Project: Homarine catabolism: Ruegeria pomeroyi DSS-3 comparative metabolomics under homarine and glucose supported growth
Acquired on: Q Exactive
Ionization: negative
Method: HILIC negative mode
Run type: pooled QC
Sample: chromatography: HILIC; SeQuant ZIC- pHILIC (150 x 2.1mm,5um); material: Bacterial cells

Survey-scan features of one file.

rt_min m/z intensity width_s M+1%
0.24 80.9639 7.1e5 64 -
0.30 61.9871 1.9e6 4 -
0.64 61.9871 1.8e6 11 -
0.92 61.9871 1.9e6 8 -
1.12 98.9478 4.5e5 77 -
1.14 107.0351 2.5e6 6 4
1.14 83.0238 2.1e6 12 3
1.14 61.9871 1.9e6 11 -
1.14 109.0395 1.6e6 8 7
1.14 121.0508 1.0e6 6 -
1.14 82.0398 9.3e5 5 -
1.14 91.0289 8.0e5 9 6
1.14 132.0557 7.6e5 9 -
1.14 163.0617 5.9e5 6 -
1.14 145.0510 5.9e5 7 8
1.14 120.0556 5.5e5 7 -
1.14 134.0349 5.1e5 6 -
1.14 136.0506 5.1e5 7 -
1.14 66.0085 4.9e5 6 -
1.14 68.0130 4.7e5 9 -
1.14 133.0509 4.6e5 6 -
1.14 148.0507 4.4e5 6 -
1.15 106.0399 5.6e6 9 6
1.15 65.0132 7.2e5 4 -
1.15 92.0242 4.5e5 8 -
1.21 61.9871 1.9e6 4 -
1.36 61.9871 1.7e6 11 -
1.47 132.0557 4.8e5 19 9
1.49 157.1225 6.3e5 8 10
1.56 143.1068 5.6e5 8 11
1.59 61.9871 1.8e6 11 -
1.65 116.9274 6.7e5 44 -
1.69 129.0910 6.9e5 8 7
1.70 106.0399 4.1e6 9 6
1.70 107.0351 2.1e6 4 -
1.70 109.0395 1.1e6 5 -
1.70 121.0508 6.6e5 4 -
1.70 91.0289 6.0e5 8 -
1.70 82.0398 5.3e5 7 -
1.70 145.0510 4.7e5 5 7
1.78 61.9871 1.8e6 9 -
1.86 83.0238 1.2e6 29 -
1.88 61.9871 1.8e6 4 -
1.89 149.0599 8.9e5 7 11
1.91 115.0753 3.6e6 6 6
2.01 61.9871 1.9e6 5 -
2.01 81.0446 1.6e6 403 -
2.15 83.0238 1.1e6 10 -
2.17 167.0866 7.3e5 6 10
2.18 237.1242 4.4e5 34 -
2.20 101.0596 1.1e6 5 6
2.23 209.0451 8.8e5 4 -
2.23 83.0240 7.7e5 5 -
2.23 121.0284 4.6e5 4 -
2.24 357.0616 6.2e5 4 -
2.26 98.9478 6.1e5 13 -
2.28 116.9274 6.1e5 45 -
2.28 80.9639 5.6e5 66 -
2.37 61.9871 1.9e6 11 -
2.43 76.9688 8.6e5 98 -
2.47 83.0238 1.4e6 10 3
2.56 80.9639 5.8e5 12 -
2.58 61.9871 2.0e6 12 -
2.59 98.9478 5.1e5 12 -
2.69 80.9639 5.9e5 15 -
2.78 83.0238 1.3e6 17 -
2.78 65.0133 5.1e5 11 -
2.78 82.0398 4.9e5 11 -
2.78 145.0510 4.7e5 4 -
2.85 98.9478 4.9e5 25 -
2.89 61.9871 1.8e6 4 -
2.91 80.9639 4.7e5 37 -
2.94 116.9274 5.3e5 10 -
2.96 61.9871 1.9e6 4 -
3.05 106.0399 6.5e6 7 6
3.05 107.0351 1.9e6 4 4
3.05 83.0238 1.3e6 5 5
3.05 109.0395 1.2e6 6 5
3.05 132.0557 9.1e5 4 -
3.05 121.0508 7.7e5 4 -
3.05 145.0510 5.4e5 6 -
3.05 120.0556 5.2e5 4 -
3.05 92.0242 4.7e5 6 -
3.05 163.0617 4.4e5 4 -
3.07 98.9478 5.2e5 57 -
3.08 116.9273 5.1e5 4 -
3.10 129.0597 2.3e6 17 6
3.10 61.9871 2.1e6 5 -
3.18 83.0238 9.5e5 19 -
3.18 116.9274 5.1e5 78 -
3.27 61.9871 1.8e6 4 -
3.29 107.0351 7.7e5 10 -
3.42 61.9871 2.0e6 9 -
3.47 61.9871 2.0e6 5 -
3.48 95.9789 4.8e5 110 -
3.56 61.9871 1.8e6 5 -
3.56 95.9789 4.5e5 6 -
3.62 61.9871 1.8e6 10 -
3.70 95.9789 5.1e5 17 -
3.88 61.9871 1.9e6 12 -
3.91 106.0399 5.8e6 16 6
3.91 107.0351 3.2e6 4 -
3.91 109.0395 1.8e6 4 3
3.91 83.0238 1.6e6 11 -
3.91 132.0557 1.2e6 4 9
3.91 121.0508 1.2e6 4 -
3.91 82.0398 9.3e5 4 -
3.91 91.0289 9.2e5 5 -
3.91 145.0510 6.8e5 4 -
3.91 120.0555 6.6e5 4 -
3.91 163.0617 6.4e5 4 -
3.91 133.0509 6.3e5 4 -
3.91 134.0349 6.1e5 4 -
3.91 148.0506 5.3e5 4 -
3.91 124.0505 5.1e5 4 -
3.91 68.0130 5.1e5 4 -
3.91 118.0399 4.8e5 4 -
3.91 136.0506 4.8e5 4 -
3.91 135.0665 4.7e5 4 -
3.91 66.0085 4.6e5 6 -
4.04 61.9871 2.0e6 6 -
4.04 95.9789 5.6e5 59 -
4.16 80.9639 4.5e5 18 -
4.24 98.9478 4.9e5 22 -
4.28 154.9464 5.1e5 128 -
4.29 172.9571 1.3e6 131 -
4.34 61.9871 3.1e6 4 -
4.44 107.0351 9.5e5 10 5
4.44 82.0398 6.3e5 5 -
4.44 92.0242 5.4e5 4 -
4.44 65.0132 5.3e5 5 -
4.45 62.9841 1.6e6 6 -
4.56 61.9871 1.3e7 18 -
4.56 62.9841 2.2e6 7 -
4.58 80.9639 6.6e5 12 -
4.63 179.0867 7.0e5 32 -
4.64 103.0388 5.7e5 7 -
4.67 106.0398 7.3e6 4 5
4.67 83.0238 1.8e6 10 -
4.67 107.0351 1.3e6 4 -
4.67 109.0395 1.1e6 5 5
4.67 65.0132 9.1e5 4 -
4.67 82.0398 8.6e5 9 -
4.67 92.0242 6.2e5 4 -
4.67 145.0510 5.1e5 4 -
4.67 120.0555 4.8e5 4 -
4.67 68.0130 4.6e5 9 -
4.67 121.0508 4.5e5 4 -
4.72 134.0461 4.5e5 11 -
4.85 75.0075 1.5e6 97 -
4.88 134.0461 7.4e5 12 -
4.94 83.0238 8.7e5 9 -
4.94 121.0508 4.8e5 5 -
4.98 134.0462 6.8e5 11 7
5.04 103.0388 9.3e5 40 -
5.10 83.0238 9.4e5 7 -
5.21 61.9871 2.1e6 15 -
5.24 83.0238 1.4e6 21 -
5.37 61.9871 2.1e6 12 -
5.42 95.9789 6.3e5 12 -
5.53 106.0398 5.5e6 10 -
5.53 83.0238 1.2e6 8 -
5.53 82.0398 6.2e5 9 -
5.53 65.0132 5.6e5 7 -
5.53 145.0509 4.4e5 5 -
5.55 98.9478 5.0e5 12 -
5.58 91.0289 6.2e5 9 -
5.62 61.9871 2.0e6 10 -
5.62 107.0351 1.7e6 9 -
5.62 121.0508 7.5e5 4 -
5.78 80.9639 5.3e5 56 -
5.80 75.0075 1.3e6 59 -
5.90 61.9871 2.0e6 6 -
5.94 95.9789 5.8e5 36 -
6.03 61.9871 2.0e6 8 -
6.12 92.0242 4.8e5 17 -
6.14 95.9789 5.8e5 22 -
6.15 61.9871 2.3e6 5 -
6.17 106.0398 6.2e6 23 -
6.17 107.0351 2.9e6 4 4
6.17 109.0395 1.5e6 4 7
6.17 121.0508 1.3e6 4 -
6.17 82.0398 1.1e6 4 -
6.17 132.0556 1.1e6 6 -
6.17 163.0616 6.9e5 4 -
6.17 145.0510 6.5e5 6 9
6.17 133.0509 6.3e5 4 -
6.17 120.0555 5.9e5 8 -
6.17 134.0349 5.7e5 4 -
6.17 135.0665 5.4e5 4 -
6.17 148.0506 5.2e5 4 -
6.17 136.0505 5.1e5 4 -
6.17 66.0085 4.6e5 5 -
6.17 118.0399 4.5e5 4 -
6.17 124.0505 4.4e5 4 -
6.20 61.9871 1.9e6 7 -
6.33 83.0238 1.7e6 4 -
6.33 91.0289 6.8e5 5 -
6.36 61.9871 2.0e6 5 -
6.42 61.9871 2.0e6 10 -
6.54 65.0132 4.6e5 8 -
6.58 95.9789 5.4e5 30 -
6.62 61.9871 2.2e6 6 -
6.71 75.0075 1.1e6 8 -
6.81 106.0398 7.9e6 4 6
6.81 107.0351 4.9e6 4 4
6.81 61.9871 3.6e6 21 -
6.81 83.0238 3.0e6 4 2
6.81 109.0395 2.6e6 4 5
6.81 121.0508 2.2e6 4 -
6.81 82.0398 2.1e6 4 -
6.81 132.0556 1.6e6 4 -
6.81 145.0510 1.4e6 4 5
6.81 66.0085 1.4e6 4 -
6.81 163.0617 9.7e5 4 -
6.81 148.0506 9.5e5 4 -
6.81 134.0349 9.4e5 4 -
6.81 91.0289 8.6e5 4 5
6.81 136.0506 8.6e5 4 -
6.81 133.0508 8.2e5 4 -
6.81 122.0348 7.5e5 4 -
6.81 68.0129 7.5e5 4 -
6.81 135.0665 7.0e5 4 -
6.81 120.0556 6.8e5 4 -
6.81 131.0352 6.7e5 4 -
6.81 92.0242 6.5e5 4 -
6.81 150.0663 5.9e5 4 -
6.81 124.0505 5.7e5 4 -
6.81 95.0238 5.6e5 4 -
6.81 147.0666 5.4e5 4 -
6.81 65.0132 5.2e5 5 -
6.81 118.0399 5.2e5 4 -
6.81 123.0552 4.9e5 4 -
6.81 171.0667 4.8e5 4 -
6.81 108.0191 4.8e5 4 -
6.81 157.0510 4.7e5 4 -
6.81 110.0348 4.6e5 4 -
6.81 175.0618 4.5e5 4 -
6.97 95.9789 4.5e5 6 -
7.05 75.0075 1.1e6 19 -
7.08 106.0398 7.2e6 7 5
7.08 107.0351 4.0e6 4 3
7.08 61.9871 2.4e6 14 -
7.08 132.0556 2.0e6 4 7
7.08 109.0395 1.6e6 4 7
7.08 121.0508 1.4e6 4 -
7.08 145.0510 1.0e6 4 7
7.08 133.0509 9.9e5 4 -
7.08 91.0289 8.8e5 7 -
7.08 134.0349 8.7e5 4 -
7.08 131.0352 7.7e5 4 -
7.08 120.0556 7.7e5 4 -
7.08 148.0507 7.5e5 4 -
7.08 82.0398 7.3e5 4 -
7.08 118.0399 7.0e5 4 -
7.08 163.0616 6.6e5 4 -
7.08 171.0668 5.8e5 4 -
7.08 147.0666 5.8e5 4 -
7.08 136.0506 5.7e5 4 -
7.08 135.0665 5.7e5 4 -
7.08 175.0617 5.5e5 4 -
7.08 122.0348 5.4e5 4 -
7.08 157.0510 5.3e5 4 -
7.08 105.0446 5.1e5 4 -
7.08 130.0399 5.1e5 4 -
7.08 150.0663 5.0e5 4 -
7.08 92.0242 4.8e5 8 -
7.08 66.0085 4.6e5 4 -
7.19 128.0342 7.1e5 12 6
7.22 126.9970 9.3e5 19 -
7.26 61.9871 2.1e6 10 -
7.26 107.0351 1.6e6 6 -
7.26 132.0556 1.0e6 6 9
7.26 121.0508 5.5e5 6 -
7.26 133.0509 4.9e5 4 -
7.33 95.9789 6.4e5 58 -
7.36 80.9639 4.6e5 60 -
7.42 106.0398 7.1e6 4 -
7.42 107.0351 3.6e6 4 4
7.42 132.0556 2.2e6 4 -
7.42 166.0535 1.5e6 515 -
7.42 109.0395 1.4e6 4 -
7.42 121.0508 1.3e6 4 -
7.42 145.0509 1.0e6 4 -
7.42 133.0508 1.0e6 4 -
7.42 91.0289 9.3e5 4 -
7.42 134.0349 8.6e5 4 -
7.42 131.0352 8.5e5 4 -
7.42 120.0555 8.5e5 4 -
7.42 118.0399 8.0e5 4 -
7.42 148.0506 7.8e5 4 -
7.42 163.0616 7.6e5 4 -
7.42 171.0667 7.1e5 4 -
7.42 157.0510 6.3e5 4 -
7.42 98.9478 5.8e5 197 -
7.42 135.0665 5.7e5 6 -
7.42 147.0666 5.6e5 4 -
7.42 159.0667 5.5e5 4 -
7.42 130.0399 5.4e5 4 -
7.42 136.0505 5.4e5 4 -
7.42 175.0617 5.3e5 5 -
7.42 122.0348 5.2e5 4 -
7.42 105.0446 4.9e5 4 -
7.47 61.9871 2.2e6 7 -
7.50 96.9762 4.5e5 54 -
7.58 154.9464 1.0e6 38 -
7.59 172.9571 3.1e6 38 -
7.59 232.9243 4.9e5 35 -
7.61 61.9871 2.4e6 8 -
7.63 107.0351 1.7e6 4 -
7.63 83.0238 1.4e6 17 -
7.63 109.0395 1.2e6 4 4
7.63 121.0508 7.7e5 4 -
7.63 82.0398 7.6e5 4 -
7.63 163.0616 4.6e5 4 -
7.78 106.0398 5.2e6 9 -
7.78 132.0556 9.2e5 4 -
7.78 145.0509 6.0e5 4 -
7.80 80.9639 4.8e5 49 -
7.81 254.8818 1.6e6 31 -
7.83 182.8242 4.6e5 27 -
7.89 78.9176 1.1e7 24 -
7.89 140.9182 1.2e6 26 -
7.91 80.9156 1.3e7 25 -
7.91 106.0398 3.4e6 8 -
7.91 75.0075 1.3e6 51 -
7.91 142.9162 1.2e6 26 -
7.91 83.0238 1.0e6 3 -
7.91 107.0351 9.1e5 8 -
7.91 109.0395 6.7e5 5 -
7.91 145.0510 4.6e5 7 -
7.99 252.8839 1.5e6 30 -
8.02 132.0556 6.6e5 5 -
8.02 95.9789 5.8e5 8 -
8.07 75.0075 1.1e6 7 -
8.07 330.8614 5.9e5 22 15
8.12 332.8592 6.8e5 20 -
8.16 61.9871 1.5e6 29 -
8.30 61.9871 1.7e6 9 -
8.38 61.9871 1.9e6 10 -
8.38 95.9789 7.1e5 47 -
8.40 172.9571 4.0e6 20 -
8.40 154.9464 1.3e6 19 -
8.40 96.9762 4.7e5 29 -
8.43 232.9243 7.3e5 22 -
8.64 61.9871 1.4e6 7 -
8.64 75.0075 1.1e6 24 -
8.73 107.0351 1.6e6 4 -
8.73 121.0508 7.6e5 4 -
8.73 66.0085 5.1e5 7 -
8.73 82.0398 4.9e5 4 -
8.75 81.0445 6.1e5 7 6
8.79 153.0386 4.6e5 15 -
8.81 98.9656 7.0e5 7 -
8.81 134.8936 5.3e5 31 -
8.87 81.0445 5.6e5 7 -
8.95 75.0075 8.1e5 10 -
8.95 94.9238 6.4e5 16 -
8.96 81.0445 4.7e5 23 -
9.03 61.9871 1.7e6 14 -
9.09 246.0570 4.5e5 46 -
9.14 61.9871 1.7e6 6 -
9.14 330.9189 6.5e5 40 -
9.25 106.0398 3.2e6 7 5
9.30 61.9871 1.9e6 8 -
9.39 92.9268 1.1e6 50 -
9.40 61.9871 2.0e6 5 -
9.42 159.0766 6.5e6 9 6
9.42 98.9656 2.0e6 39 -
9.42 94.9238 7.1e5 25 -
9.42 141.0659 6.8e5 9 8
9.47 96.9685 5.0e6 40 -
9.56 208.9341 4.3e6 63 1
9.56 167.0202 1.6e6 8 5
9.56 134.8935 4.5e5 20 -
9.61 75.0075 7.2e5 18 -
9.63 286.9119 9.2e5 24 -
9.63 80.9639 4.7e5 16 -
9.67 61.9871 1.8e6 10 -
9.74 166.0535 8.2e5 81 -
9.77 75.0075 7.5e5 10 -
9.80 81.0446 7.1e5 19 -
9.82 61.9871 1.8e6 9 -
9.83 160.0606 5.3e5 10 -
9.86 109.0395 5.2e5 25 -
9.93 96.9762 5.1e5 19 -
9.96 107.0351 1.8e6 4 -
9.96 132.0556 1.1e6 4 -
9.96 132.8667 5.3e5 4 -
9.96 145.0510 5.0e5 7 -
9.96 121.0508 4.6e5 4 -
9.96 131.0353 4.5e5 4 -
9.96 133.0509 4.5e5 4 -
9.99 96.9762 5.0e5 6 -
10.02 95.9789 8.1e5 38 -
10.15 83.0238 9.6e5 4 -
10.20 81.0446 6.9e5 19 -
10.20 96.9762 5.8e5 15 -
10.21 128.0314 9.3e5 10 -
10.28 61.9871 1.6e6 8 -
